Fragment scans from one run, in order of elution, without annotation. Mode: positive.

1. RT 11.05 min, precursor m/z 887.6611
MAJOR (> 25 %): 455.3142, 456.3116. MINOR (≤ 25 %): 198.9736, 226.9520, 242.9222, 320.8627, 354.0478, 357.2707, 430.9225, 457.3218, 471.2983, 472.2979, 492.9169, 591.4825, 597.8671, 612.8501, 628.9362, 748.8975, 815.5190, 836.4623, 884.5535, 885.3306.

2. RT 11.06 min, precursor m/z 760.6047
MAJOR (> 25 %): 184.0724. MINOR (≤ 25 %): 146.9792, 158.9626, 200.9488, 217.0903, 226.9520, 300.9340, 393.1029, 401.9244, 472.9128, 479.4291, 486.9799, 498.3389, 584.4068, 589.4825, 692.8602, 693.4678, 693.5516, 756.5392, 757.4634, 758.4767, 758.5566.

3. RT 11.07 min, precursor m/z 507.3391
MAJOR (> 25 %): 108.0818, 200.0980, 231.9456, 253.9599, 256.0981, 259.0804, 266.9885, 333.9479, 393.8211, 426.1910, 437.2344, 439.1740, 441.2953, 445.3758, 464.7327, 496.3113, 504.2900, 504.3375, 504.8262, 505.1602, 505.2716, 505.4075.

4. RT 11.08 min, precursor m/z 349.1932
MAJOR (> 25 %): 130.0400, 166.1608, 183.8815, 188.2042, 221.2665, 234.1138, 242.9255, 269.0924, 293.1334, 316.0312, 331.3351, 333.1410, 335.2905, 345.9307, 347.1306, 347.1589, 347.2571.

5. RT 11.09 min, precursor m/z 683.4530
MAJOR (> 25 %): 158.9600, 226.9550, 255.1881, 255.9419, 300.9855, 305.0547, 339.0019, 347.1492, 412.8540, 467.1629, 508.9401, 547.5272, 548.6077, 582.9979, 613.3416, 615.4967, 617.4178, 619.5214, 648.8596, 681.3334, 681.4624, 681.4804.

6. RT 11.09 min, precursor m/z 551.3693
MAJOR (> 25 %): 156.0761, 165.1647, 172.9948, 175.1129, 189.0868, 226.9460, 301.0511, 346.1676, 425.2333, 437.0483, 441.2926, 481.2576, 509.4134, 516.3519, 522.8004, 540.3261, 548.3468, 549.3435, 549.4891. MINOR (≤ 25 %): 276.1547, 306.1885, 444.3403.

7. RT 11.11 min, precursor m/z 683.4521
MAJOR (> 25 %): 161.0410, 216.9200, 258.9967, 266.9556, 285.1094, 308.3015, 341.0193, 349.2390, 352.9070, 428.3657, 430.0927, 469.9359, 476.9789, 532.9427, 551.3600, 593.6861, 613.3416, 614.3482, 615.4815, 616.5057, 650.6594, 679.4557.

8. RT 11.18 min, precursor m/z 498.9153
MAJOR (> 25 %): 226.9509, 456.3171. MINOR (≤ 25 %): 99.0084, 129.9866, 158.9629, 175.0158, 192.1935, 198.0963, 288.0632, 294.9370, 345.2206, 362.9283, 366.9090, 369.2067, 410.1460, 430.9090, 455.2513, 455.3076, 457.3375, 463.2881, 463.7763, 495.2255.

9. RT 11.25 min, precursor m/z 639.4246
MAJOR (> 25 %): 111.1182, 156.0709, 174.9364, 183.9568, 200.1032, 226.9609, 311.2251, 313.1972, 317.2096, 326.8451, 358.3016, 392.6880, 418.9230, 434.8919, 434.9417, 539.2763, 553.3103, 570.3276, 571.3924, 576.7454, 637.3807, 637.3969.

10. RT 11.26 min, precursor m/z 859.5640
MAJOR (> 25 %): 146.9779, 161.1369, 165.0060, 216.9254, 226.9527, 243.9402, 265.9573, 294.9386, 301.1750, 310.9085, 362.9247, 441.3005, 442.2935, 444.3105, 727.2780, 727.4878, 737.5400, 790.8516, 810.5942, 856.6111, 857.4730, 857.5334.

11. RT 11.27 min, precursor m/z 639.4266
MAJOR (> 25 %): 132.9853, 169.2187, 226.9530, 242.9284, 265.9630, 269.3123, 278.0356, 280.2726, 313.0917, 352.8995, 365.9339, 367.3205, 434.9419, 491.9633, 553.9976, 568.3152, 569.3103, 597.3565, 601.0186, 603.5406, 637.2910, 637.3982.

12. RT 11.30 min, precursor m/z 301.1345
MAJOR (> 25 %): 100.9058, 177.1061, 184.8858, 197.9114, 203.8922, 229.0246, 267.7005, 281.2160, 283.1744, 298.3369, 299.1042, 299.1416.

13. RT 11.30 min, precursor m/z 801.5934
MAJOR (> 25 %): 114.0057, 179.0654, 182.8065, 184.0723, 196.8186, 226.9474, 283.2715, 330.2494, 339.2801, 391.8962, 420.8870, 430.9142, 441.3035, 488.8793, 498.8914, 498.9312, 528.9500, 534.8137, 761.6641, 793.3773, 799.4930. MINOR (≤ 25 %): 432.9278.

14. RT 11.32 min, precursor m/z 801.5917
MAJOR (> 25 %): 119.0849, 146.9815, 148.0762, 184.0717, 226.9509, 228.1993, 233.1042, 271.8701, 430.9294, 441.2954, 474.7961, 498.9044, 646.7479, 670.5914, 798.4119, 799.0305, 799.4848, 799.5632. MINOR (≤ 25 %): 179.0735, 226.8802, 447.8993, 758.5269.

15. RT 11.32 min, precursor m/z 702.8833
MAJOR (> 25 %): 158.9650, 226.9503, 362.9254. MINOR (≤ 25 %): 117.9284, 155.0636, 223.1377, 227.1977, 250.8747, 265.9781, 284.9080, 298.2202, 339.0677, 430.9113, 431.9350, 432.9155, 479.2455, 498.8972, 499.8939, 566.8903, 636.5530, 687.5073, 701.1107.

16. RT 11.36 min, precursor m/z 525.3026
MAJOR (> 25 %): 134.9242, 226.9551, 254.1405, 260.1092, 264.2712, 274.9032, 311.7066, 312.2056, 314.6746, 320.8755, 361.1170, 367.3247, 373.1433, 397.1839, 416.0741, 456.3134, 459.9072, 490.3105, 505.7338, 517.9220, 518.8415, 522.3073.

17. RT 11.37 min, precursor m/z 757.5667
MAJOR (> 25 %): 184.0717, 226.9556, 755.4504. MINOR (≤ 25 %): 135.0004, 146.9829, 168.0614, 181.8665, 185.0759, 192.9169, 241.0408, 313.2681, 322.2223, 389.1838, 420.8862, 430.9090, 431.9271, 448.9023, 488.8684, 551.4969, 556.9103, 755.3762, 756.0201.

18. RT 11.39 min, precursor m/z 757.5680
MAJOR (> 25 %): 184.0728, 216.9220, 226.9529, 353.1650, 486.9194, 617.5002, 754.5352, 755.4484. MINOR (≤ 25 %): 175.8402, 236.1790, 265.9569, 417.9018, 472.8992, 553.9980, 558.2111, 574.4901, 642.8427, 657.2786, 717.0297, 742.9859, 743.5554, 753.3578.

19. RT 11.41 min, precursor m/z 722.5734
MAJOR (> 25 %): 158.9634, 178.0872, 184.0677, 198.9568, 200.9514, 222.0129, 226.9531, 272.0802, 273.2267, 284.9147, 291.1475, 303.1223, 362.9320, 446.9021, 519.1585, 539.2629, 589.5974, 590.8541, 595.1901, 617.5135, 657.6461, 720.5906.

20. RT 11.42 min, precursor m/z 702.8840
MAJOR (> 25 %): 158.9653, 252.2653, 264.2675, 265.2698, 430.9109, 520.5077, 521.5087, 682.5577, 700.4083. MINOR (≤ 25 %): 165.0190, 175.1129, 226.9526, 282.2789, 362.9250, 431.9227, 498.8989, 502.5011, 566.8899, 569.3066, 683.5609, 699.3731, 699.4266.

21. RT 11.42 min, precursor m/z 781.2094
MAJOR (> 25 %): 134.9980, 158.9624, 184.0770, 226.9531, 265.9600, 333.9767, 355.0710, 356.0723, 362.9249, 372.0932, 373.1239, 381.3051, 429.0951, 437.2271, 459.4122, 501.3228, 574.8316, 588.4096, 597.4832, 645.5545, 776.7442, 777.2544.

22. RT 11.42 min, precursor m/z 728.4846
MAJOR (> 25 %): 129.9968, 218.9201, 349.2061, 350.0464, 401.9638, 423.1976, 430.8979, 455.2937, 506.1094, 523.0323, 599.1670, 607.4154, 610.5084, 635.9008, 648.0084, 659.5249, 668.5015, 724.5773, 724.6789, 725.4213, 725.8416, 726.2650.

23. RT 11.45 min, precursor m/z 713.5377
MAJOR (> 25 %): 643.5255, 711.4293, 711.4949. MINOR (≤ 25 %): 106.0643, 158.9638, 200.9549, 254.0676, 265.9654, 352.9036, 402.9378, 430.9105, 444.1057, 468.3937, 521.2051, 566.8986, 630.2098, 644.5207, 647.3708, 647.5480, 665.6646, 679.9699, 711.3394.

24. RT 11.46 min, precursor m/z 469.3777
MAJOR (> 25 %): 158.9674, 208.9514, 226.9506, 265.9599, 331.2299, 386.2181, 467.2307. MINOR (≤ 25 %): 129.9900, 200.9711, 272.1523, 283.1768, 294.3369, 303.0945, 337.1362, 348.3325, 384.4100, 401.9398, 403.1492, 405.1690, 455.1153, 464.1447, 467.2717.

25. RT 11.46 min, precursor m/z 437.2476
MAJOR (> 25 %): 188.9909, 232.0998, 265.9651, 269.1347, 291.0626, 308.7139, 310.1067, 321.3156, 338.1415, 350.2027, 357.4287, 377.3900, 393.3627, 395.3341, 398.9778, 399.2560, 405.8140, 406.7242, 434.7595, 435.2190, 435.3985, 435.6518.

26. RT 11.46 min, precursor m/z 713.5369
MAJOR (> 25 %): 226.9518, 504.2982, 644.5338, 644.5923, 647.5518, 710.5295, 711.4226. MINOR (≤ 25 %): 178.9936, 200.9512, 289.2157, 318.8809, 415.8830, 444.8603, 549.3021, 596.4574, 610.3705, 642.5200, 645.3269, 666.4813, 709.5909, 710.3967, 710.4673.

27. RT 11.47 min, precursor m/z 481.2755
MAJOR (> 25 %): 106.9512, 107.9762, 149.0242, 230.1188, 276.1777, 411.2707, 434.3116, 441.2996, 442.3039, 446.7884, 479.2605. MINOR (≤ 25 %): 141.1624, 197.9814, 225.0437, 260.9921, 293.0175, 358.8217, 396.1534, 397.1479, 425.9564, 443.0871, 464.4362.

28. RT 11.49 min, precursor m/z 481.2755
MAJOR (> 25 %): 141.0578, 145.0296, 165.0905, 213.0086, 217.1018, 236.2433, 248.1282, 261.1304, 278.0457, 315.1546, 349.1128, 396.1377, 419.8524, 430.3695, 437.3561, 441.3027, 447.8068, 461.2690, 478.7841, 479.2408, 479.3363, 479.3958.

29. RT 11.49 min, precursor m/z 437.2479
MAJOR (> 25 %): 117.0572, 119.0111, 163.0062, 179.0149, 184.8907, 233.9098, 240.8029, 293.3105, 301.1926, 307.1535, 338.2587, 366.9967, 393.2129, 402.2510, 406.3393, 435.1712, 435.2164, 435.3156.

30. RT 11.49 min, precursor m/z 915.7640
MAJOR (> 25 %): 469.3624, 470.3702. MINOR (≤ 25 %): 121.8669, 158.9586, 173.0785, 226.9541, 234.8937, 265.9628, 294.9574, 303.3474, 305.9761, 315.0981, 346.4230, 352.1265, 362.9265, 430.9103, 516.9080, 577.5173, 760.8082, 770.8503, 913.6268, 913.8854.

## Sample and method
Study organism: Homo sapiens
Instrument: maXis
Preparation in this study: Samples extracted with ethyl acetate or methanol; analysed by LC-MS/MS on a maXis qTOF instrument.
This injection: extract: ethyl acetate; clinical group: cystic fibrosis
Title: Lung cysticFibrosis tandemMS
